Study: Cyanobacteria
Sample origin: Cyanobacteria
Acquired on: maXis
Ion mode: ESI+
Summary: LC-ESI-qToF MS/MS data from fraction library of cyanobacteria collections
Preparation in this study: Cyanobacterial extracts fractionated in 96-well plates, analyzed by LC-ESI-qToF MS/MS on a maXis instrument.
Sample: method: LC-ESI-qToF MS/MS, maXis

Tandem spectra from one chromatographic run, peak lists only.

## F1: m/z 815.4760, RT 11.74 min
129.984 16
150.128 100
197.984 14
200.952 17
201.003 12
226.953 37
473.988 13
481.309 13
485.291 19
514.814 13
569.875 14
685.446 14
811.607 13
813.664 15

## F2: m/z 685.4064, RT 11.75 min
664.455 23
683.436 100

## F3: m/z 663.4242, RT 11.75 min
226.952 24
320.866 12
362.926 15
383.139 22
430.905 12
439.202 81
440.209 14
495.268 100
496.271 30
497.265 19
551.323 27
552.333 14
607.388 60
608.395 28

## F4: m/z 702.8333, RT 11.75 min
158.965 20
226.952 100
265.958 12
294.940 22
362.926 50
430.913 83
439.201 19
495.260 48
498.905 17
551.328 41
566.886 22
607.391 11
663.451 33
699.393 12

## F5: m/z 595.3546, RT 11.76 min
197.019 35
226.952 39
255.290 32
392.936 34
411.023 33
453.328 33
469.236 40
510.265 35
524.836 35
525.288 100
548.264 34
553.447 92
554.458 42
592.424 37

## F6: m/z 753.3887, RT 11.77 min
94.066 24
117.054 6
158.965 9
226.951 10
336.936 6
362.916 11
424.271 8
683.433 8
685.435 100
686.438 61
687.440 29
711.380 7
726.462 7
751.487 8

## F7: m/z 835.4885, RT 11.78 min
158.965 15
173.079 100
174.083 13
226.951 65
362.928 9
430.911 6
498.913 8
566.889 30
634.878 8
635.882 9
685.438 6
702.870 10
770.852 7
771.491 6

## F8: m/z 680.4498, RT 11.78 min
226.953 7
439.206 34
440.205 7
495.264 98
496.265 28
497.273 8
551.329 38
552.330 12
553.337 6
607.394 14
613.335 7
663.451 100
664.458 61
665.464 14

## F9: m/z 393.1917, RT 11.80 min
149.026 53
158.036 63
158.967 100
226.950 54
324.167 78
327.119 75
353.188 56
389.444 75
390.261 53

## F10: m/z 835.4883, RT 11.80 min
171.060 6
173.079 100
174.081 8
175.082 7
226.950 35
294.940 6
362.930 11
430.916 7
498.905 6
566.888 11
685.426 12
702.867 10
770.842 6
771.479 8

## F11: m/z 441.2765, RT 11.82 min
122.070 38
134.993 35
151.098 33
172.989 55
226.964 50
233.234 38
303.837 35
306.884 58
315.093 37
381.697 47
438.242 100
438.390 32
438.500 66
439.237 49

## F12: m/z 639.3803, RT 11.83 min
226.951 64
270.317 44
283.180 48
312.308 46
364.924 43
378.186 44
379.903 46
406.945 44
504.930 49
544.713 43
566.893 45
569.321 100
619.426 43
637.354 63

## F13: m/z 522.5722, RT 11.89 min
156.183 25
178.993 24
184.888 51
226.950 24
252.874 23
256.257 31
257.102 27
270.282 100
270.314 34
282.343 25
455.311 43
503.305 38
519.151 26
520.580 87

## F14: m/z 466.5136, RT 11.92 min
129.984 13
155.070 11
197.983 17
226.949 21
233.195 14
242.286 25
265.965 19
293.177 12
337.159 11
400.216 12
463.285 36
463.777 100
464.267 24
464.304 19

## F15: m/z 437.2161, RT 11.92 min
159.969 44
191.030 42
251.052 42
301.174 43
320.870 44
349.365 43
369.911 48
375.193 47
376.273 48
381.150 49
393.204 52
406.211 46
435.228 100
435.289 44

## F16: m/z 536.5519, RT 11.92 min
129.993 36
158.969 43
226.951 60
254.284 47
283.260 33
284.291 47
284.338 36
334.970 30
362.934 42
482.533 31
494.528 100
534.566 49
534.869 32
534.947 30

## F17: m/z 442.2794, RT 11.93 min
184.074 69
186.883 64
193.046 52
243.112 50
265.165 46
297.165 46
301.141 56
324.970 51
399.261 56
436.193 60
439.149 48
439.244 100
439.767 48
440.231 90

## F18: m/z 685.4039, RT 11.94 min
209.044 6
226.950 8
271.072 5
286.222 5
288.148 5
466.527 5
496.267 6
546.922 5
547.275 5
605.914 5
619.396 5
639.393 6
683.434 100
683.598 6

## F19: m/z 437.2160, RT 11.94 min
173.078 54
184.885 66
217.109 66
231.899 77
253.138 52
261.168 58
284.293 53
289.007 73
302.001 65
304.885 53
338.124 53
392.245 53
434.285 84
435.221 100

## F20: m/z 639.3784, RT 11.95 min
129.988 44
226.952 67
294.948 46
362.929 77
370.898 50
432.919 48
483.895 52
498.891 45
521.584 51
569.305 100
569.336 62
570.309 84
609.818 53
637.385 72

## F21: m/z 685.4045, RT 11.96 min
108.083 5
158.961 6
226.951 14
265.954 6
294.939 4
362.932 6
411.713 4
430.907 4
430.946 7
453.250 4
511.912 4
681.386 5
683.338 8
683.432 100

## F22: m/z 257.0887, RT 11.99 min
123.122 62
173.954 78
174.119 72
177.076 65
188.063 64
189.094 55
195.124 71
211.122 85
225.133 55
255.119 100

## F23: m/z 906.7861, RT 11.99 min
226.951 100
227.957 16
265.961 9
294.939 14
362.933 18
430.914 34
566.893 11
634.875 20
702.872 18
704.862 13
770.852 10
838.843 19
903.567 39
904.556 15

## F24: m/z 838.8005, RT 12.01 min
158.966 28
226.952 100
265.962 7
362.927 28
429.370 7
430.911 25
498.896 9
566.888 36
586.447 8
605.929 8
634.876 13
636.884 10
702.865 31
770.840 9

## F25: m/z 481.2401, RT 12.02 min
226.949 34
254.278 18
255.290 19
258.269 19
282.307 18
286.313 18
334.683 18
343.140 18
348.997 21
441.302 100
442.324 20
478.242 23
478.770 27
479.254 45

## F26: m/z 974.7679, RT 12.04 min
226.949 100
265.964 10
294.941 16
362.926 38
428.965 12
430.910 52
498.897 13
537.908 11
566.883 17
567.888 13
634.880 15
702.864 33
770.847 28
838.837 18

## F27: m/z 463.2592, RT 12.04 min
127.147 28
146.919 25
158.963 21
165.084 21
214.254 21
226.951 100
227.960 21
242.283 63
270.317 21
326.876 24
352.059 21
393.216 29
393.267 29
397.017 23

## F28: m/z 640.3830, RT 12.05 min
108.080 78
209.079 37
226.950 48
254.276 39
265.961 100
271.139 38
349.186 39
366.969 39
437.907 35
471.956 37
508.935 36
569.316 62
570.329 37
638.684 47

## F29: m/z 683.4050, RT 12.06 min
184.886 59
197.981 52
216.925 57
226.949 77
265.983 66
372.895 52
430.915 97
475.656 64
495.559 69
496.259 67
566.889 53
613.334 100
613.492 62
679.766 52

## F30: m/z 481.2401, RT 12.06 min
66.920 41
188.101 41
254.286 45
258.286 47
282.303 48
347.006 55
349.183 43
415.989 45
441.291 100
442.304 78
443.318 49
444.316 41
478.538 63
479.183 64

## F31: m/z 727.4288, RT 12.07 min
172.087 13
242.930 13
253.072 17
255.061 14
320.861 19
456.988 14
639.258 13
658.350 14
685.432 100
686.438 42
687.438 19
723.464 13
725.398 15
725.555 14

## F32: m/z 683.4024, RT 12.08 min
107.969 54
135.104 56
158.959 98
165.015 72
226.947 79
263.124 56
340.350 56
346.883 61
365.198 57
429.072 100
436.230 57
439.199 59
613.998 61
681.504 57

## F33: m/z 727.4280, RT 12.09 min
158.960 12
175.042 14
226.951 26
242.929 11
245.115 14
270.979 11
352.900 11
362.923 13
568.913 12
685.430 100
686.434 23
687.424 18
724.432 12
725.816 12

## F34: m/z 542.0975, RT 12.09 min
201.977 47
235.245 35
272.140 37
319.133 35
336.927 54
458.959 51
488.494 38
494.531 54
507.817 36
538.600 52
539.278 55
539.321 79
539.589 54
540.319 100

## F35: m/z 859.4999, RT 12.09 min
158.960 28
226.951 61
265.964 48
266.967 27
294.952 39
315.149 28
327.104 31
362.928 39
430.911 50
441.301 48
466.534 100
525.825 37
580.589 29
746.895 35

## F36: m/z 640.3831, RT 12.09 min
108.078 96
226.949 100
242.923 62
283.263 89
285.149 70
302.188 75
339.183 77
433.014 69
436.957 65
437.186 79
570.115 69
600.950 68
615.365 69
638.389 83

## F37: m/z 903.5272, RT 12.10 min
203.068 11
226.950 100
270.278 12
362.928 30
401.942 12
430.906 16
430.950 12
430.979 11
466.543 12
498.894 23
634.872 40
702.854 33
770.846 33
838.832 20

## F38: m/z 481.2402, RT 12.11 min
242.286 53
254.279 63
269.055 55
298.342 48
349.133 53
367.109 55
432.471 51
440.755 52
441.298 100
442.293 54
464.510 63
478.298 56
478.781 48
479.243 99

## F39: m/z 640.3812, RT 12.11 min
129.990 64
158.959 62
169.081 63
309.322 69
352.040 65
362.925 69
401.933 65
498.881 60
557.244 77
569.307 76
570.307 100
575.406 72
636.662 68
637.428 63

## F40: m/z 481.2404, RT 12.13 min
147.110 34
188.109 45
206.020 35
242.250 35
254.285 50
266.294 34
267.175 37
342.041 35
393.081 48
441.305 100
464.523 62
474.298 33
478.477 35
478.743 41

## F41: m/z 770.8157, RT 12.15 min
158.968 23
226.951 100
227.962 8
362.926 37
430.914 38
469.930 8
498.901 76
499.896 14
563.837 9
566.890 49
567.901 8
634.883 22
702.872 16
767.525 7

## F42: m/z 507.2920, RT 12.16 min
165.010 37
243.964 35
307.163 33
415.255 34
437.233 100
438.234 41
441.347 33
454.501 35
459.222 43
496.841 37
504.516 84
505.320 54
505.514 58
505.555 62

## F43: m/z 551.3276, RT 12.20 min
158.963 100
209.036 51
215.085 51
256.265 82
265.961 49
282.317 92
356.387 53
469.217 54
481.257 81
485.338 51
508.546 55
540.348 55
548.568 54
549.325 84

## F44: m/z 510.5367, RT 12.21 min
172.116 9
172.869 10
254.285 9
282.312 9
298.309 9
441.298 15
477.778 10
492.591 9
507.322 38
507.807 41
508.326 16
508.436 9
508.580 100
508.806 10

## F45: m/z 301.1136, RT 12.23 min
103.986 65
164.139 75
165.007 69
184.894 96
185.891 69
217.182 73
231.099 82
236.988 80
252.875 89
299.146 100
299.218 87

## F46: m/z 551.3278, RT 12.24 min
137.078 34
210.116 27
226.949 68
254.288 48
282.307 58
286.306 29
446.411 28
464.514 30
465.260 26
468.154 33
481.257 100
482.259 33
508.539 36
548.615 32

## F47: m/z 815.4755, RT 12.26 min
189.167 36
226.954 45
242.920 30
265.964 30
320.866 33
362.930 48
455.312 31
475.956 30
517.163 34
585.442 43
812.053 35
813.458 34
813.658 100
813.739 35

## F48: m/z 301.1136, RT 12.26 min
165.015 37
184.895 41
232.995 40
243.147 42
252.879 36
280.064 44
299.108 100
299.159 63
299.211 36

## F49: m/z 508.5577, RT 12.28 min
129.989 62
182.190 46
188.990 45
226.950 47
232.094 46
265.967 57
271.311 56
301.176 45
304.887 53
437.239 69
438.242 100
463.277 50
467.394 47
505.519 78

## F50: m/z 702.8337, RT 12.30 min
156.014 8
158.963 36
169.056 8
226.951 100
227.952 8
271.083 14
294.937 16
362.926 36
430.914 81
431.931 12
498.894 22
566.888 29
639.390 8
699.393 9

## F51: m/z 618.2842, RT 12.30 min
315.059 100
316.060 26
317.055 43
318.063 7
333.067 41
334.069 7
335.068 25
521.224 55
522.228 26
523.222 25
577.289 59
578.289 30
579.285 43
580.291 9

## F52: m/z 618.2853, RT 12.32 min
315.056 100
316.060 10
317.053 38
318.059 7
333.066 48
334.069 11
521.221 45
522.223 13
523.224 23
524.229 6
577.286 51
578.286 13
579.282 23
580.289 10

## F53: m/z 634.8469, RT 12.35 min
158.961 36
226.950 98
227.952 19
228.959 13
253.293 13
257.080 12
362.926 43
363.924 15
430.914 100
498.903 15
499.903 12
569.316 22
570.321 12
631.370 15

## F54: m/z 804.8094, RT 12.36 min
158.962 25
226.950 100
265.964 31
271.077 12
294.933 17
362.929 38
401.922 13
430.910 38
498.900 40
537.907 15
566.883 38
567.887 15
666.841 11
692.847 11

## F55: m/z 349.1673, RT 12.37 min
65.921 73
160.135 67
262.973 75
284.888 100
315.080 92
329.146 81
331.262 100
347.136 54
347.165 81
347.198 65
347.289 81

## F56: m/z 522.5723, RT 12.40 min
212.239 36
252.882 39
265.159 39
270.318 47
317.178 37
320.862 36
362.946 40
395.231 40
464.508 45
465.521 51
485.284 44
503.315 36
520.547 100
520.584 80

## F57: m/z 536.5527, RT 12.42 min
129.986 44
158.964 45
226.950 100
261.137 30
265.964 82
281.065 36
284.295 44
284.336 44
340.361 30
458.942 35
496.894 32
533.495 31
533.841 28
534.563 53

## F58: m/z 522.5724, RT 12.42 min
135.008 27
155.041 26
184.886 34
227.123 29
249.914 27
268.291 37
270.313 39
304.966 28
441.311 27
456.845 38
512.679 26
519.284 45
519.343 28
520.579 100

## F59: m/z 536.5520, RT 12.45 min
88.080 34
158.961 28
216.925 26
257.281 25
265.965 74
281.046 44
282.317 31
284.295 100
285.293 25
301.158 27
336.938 28
481.263 26
533.501 30
534.552 39

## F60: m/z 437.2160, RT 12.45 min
163.001 69
184.885 67
252.872 86
265.960 72
284.293 88
299.092 79
300.105 85
301.183 83
301.980 69
434.001 72
434.038 69
434.269 95
435.218 100
435.254 72

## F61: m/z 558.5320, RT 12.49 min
108.078 53
226.953 100
243.081 55
265.963 64
282.323 72
283.056 64
287.071 77
353.102 58
355.890 62
430.917 55
474.922 64
555.311 63
556.449 56
556.855 55

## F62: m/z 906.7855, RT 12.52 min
158.960 20
226.940 100
227.948 10
265.956 12
362.909 32
430.895 14
452.452 12
498.877 9
634.850 33
702.837 24
770.816 31
838.809 12
903.527 16
904.512 14

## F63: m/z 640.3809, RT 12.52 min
226.941 32
265.953 31
267.027 21
300.951 19
362.801 21
363.909 26
437.126 22
449.171 20
566.873 31
569.289 32
571.309 23
585.244 21
638.646 22
640.383 100
